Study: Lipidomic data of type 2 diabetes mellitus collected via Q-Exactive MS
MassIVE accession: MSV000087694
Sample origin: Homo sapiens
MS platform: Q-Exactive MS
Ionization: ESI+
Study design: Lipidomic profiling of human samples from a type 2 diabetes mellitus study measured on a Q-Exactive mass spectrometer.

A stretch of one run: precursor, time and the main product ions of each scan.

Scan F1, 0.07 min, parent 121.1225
53.0030 73
59.0499 54
60.0451 61
60.0533 24
61.0403 21
62.9296 20
65.0393 24
66.9869 12
75.9744 9
93.0348 13
93.0452 100

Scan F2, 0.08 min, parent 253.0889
59.0611 100
108.9268 29
116.9681 52
132.9626 8
150.9558 4
168.9839 22
195.0359 45

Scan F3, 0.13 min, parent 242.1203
60.0494 2
80.9485 2
92.0186 2
92.0232 5
97.9810 2
98.9756 11
106.0653 35
116.9861 5
196.0791 3
206.7598 2
242.1202 100

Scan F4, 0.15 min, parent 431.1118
50.0300 5
85.0654 9
90.9770 6
116.9682 99
185.8895 6
195.0361 100
226.9518 11
237.0817 66
321.8922 7

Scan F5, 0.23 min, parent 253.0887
59.0611 100
108.9268 29
116.9681 54
132.9628 6
168.9839 16
195.0360 41

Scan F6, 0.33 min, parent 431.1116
70.0643 6
84.0371 5
89.0606 6
90.9769 12
92.0221 22
107.0966 6
111.0249 5
116.9681 100
136.1808 6
143.8735 6
188.8105 6
195.0359 76
237.0831 73
359.0991 6

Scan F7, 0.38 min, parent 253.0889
59.0611 100
108.9266 23
116.9681 44
132.9624 7
168.9837 22
195.0360 45

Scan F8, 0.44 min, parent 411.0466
59.0611 15
92.0220 11
217.0177 100
243.0153 3
269.3049 3

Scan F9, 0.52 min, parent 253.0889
59.0611 100
108.9268 29
116.9681 51
126.9372 6
132.9633 8
150.9558 5
168.9838 22
195.0360 46

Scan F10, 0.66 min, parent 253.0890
59.0611 100
108.9267 27
116.9682 50
126.9374 5
132.9628 9
168.9838 22
195.0360 43

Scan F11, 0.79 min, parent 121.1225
53.0030 69
55.0187 11
59.0500 47
60.0451 65
60.0533 53
61.0291 14
61.0405 13
62.9298 16
65.0393 13
67.9902 11
74.9727 9
93.0450 100
105.0694 12

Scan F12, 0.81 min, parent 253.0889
59.0612 100
92.0221 5
108.9268 27
116.9681 44
126.9370 4
132.9630 10
150.9557 5
168.9836 20
195.0360 45

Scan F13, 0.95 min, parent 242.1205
58.0659 2
98.9757 15
106.0655 32
116.9861 5
150.9178 2
214.0886 2
242.1202 100

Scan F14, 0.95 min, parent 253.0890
59.0612 100
108.9268 29
116.9681 45
132.9629 7
168.9838 16
195.0360 31

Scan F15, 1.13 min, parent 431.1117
85.0653 7
89.1224 5
90.9769 9
116.9680 100
158.9633 6
166.0007 6
193.9285 6
195.0355 78
237.0828 70
422.9528 6

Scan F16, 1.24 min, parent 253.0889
59.0612 100
108.9268 33
116.9682 55
126.9372 7
132.9631 12
168.9838 23
195.0358 40

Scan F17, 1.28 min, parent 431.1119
90.9771 9
92.0230 6
116.9682 100
134.9784 12
147.8178 4
195.0359 76
226.9508 5
237.0825 76
246.9467 3
299.0282 4

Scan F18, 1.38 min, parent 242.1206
56.8914 3
59.0273 2
77.0984 3
98.9756 16
106.0655 38
116.0337 3
136.0027 3
138.9380 3
196.0781 6
242.1198 100

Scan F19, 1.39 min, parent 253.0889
59.0611 100
92.0198 10
108.9268 44
116.9681 50
126.9374 4
132.9630 12
150.9557 3
168.9836 31
193.0013 4
195.0360 48

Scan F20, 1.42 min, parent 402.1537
70.0532 19
83.0609 17
89.0602 4
92.0225 7
105.0702 4
108.0808 4
120.0808 5
173.0207 7
188.0677 5
198.0516 5
200.0672 5
212.0690 4
216.0624 6
229.0936 4
241.0941 23
257.0890 4
262.0829 4
267.0740 4
316.1045 3
374.1466 100
375.1504 7
402.1540 17

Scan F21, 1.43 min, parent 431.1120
85.0652 3
116.9681 100
134.9786 11
152.9888 3
195.0359 86
237.0825 65
237.1044 4

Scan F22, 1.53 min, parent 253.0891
59.0612 100
108.9269 26
116.9682 54
132.9628 4
150.9558 4
168.9836 17
193.0027 5
195.0363 46

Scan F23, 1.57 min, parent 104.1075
56.0503 1
58.0659 12
60.0452 1
60.0816 14
61.0292 2
104.1073 100

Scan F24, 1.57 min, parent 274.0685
80.9484 7
102.0552 22
116.9681 100
117.9715 4
255.0036 6

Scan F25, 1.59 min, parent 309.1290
92.0183 4
114.0663 21
116.9681 80
117.9714 6
152.9890 4
195.0359 100
196.0392 15

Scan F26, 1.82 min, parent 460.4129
58.0659 54
59.0499 4
89.0601 7
92.0235 2
133.0860 2
140.1432 41
141.1467 2
209.1506 11
232.0976 2
235.1664 7
300.2769 6
300.7796 3
321.2754 10
347.2912 7
348.2865 15
460.4116 100

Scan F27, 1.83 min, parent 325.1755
89.0601 5
99.0444 23
136.0516 5
166.0621 46
169.0047 5
181.0855 100
182.0889 4
249.1932 5

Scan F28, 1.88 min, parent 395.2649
57.0706 8
58.0659 4
234.1230 4
235.1065 3
318.1808 54
319.1847 3
350.2068 100
351.2101 6
395.2643 12

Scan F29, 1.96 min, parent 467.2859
50.0293 4
57.0707 49
59.0499 4
89.0601 10
133.0857 5
181.0603 5
250.1181 5
264.1339 4
282.1444 100
283.1472 5
348.1913 5
366.2018 76
367.2054 6
374.2429 14
409.1602 3
450.2592 92
451.2628 8

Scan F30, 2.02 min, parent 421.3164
57.0707 4
209.1281 4
292.2015 4
293.1844 5
302.1857 8
376.2588 100
377.2618 10
421.3167 17
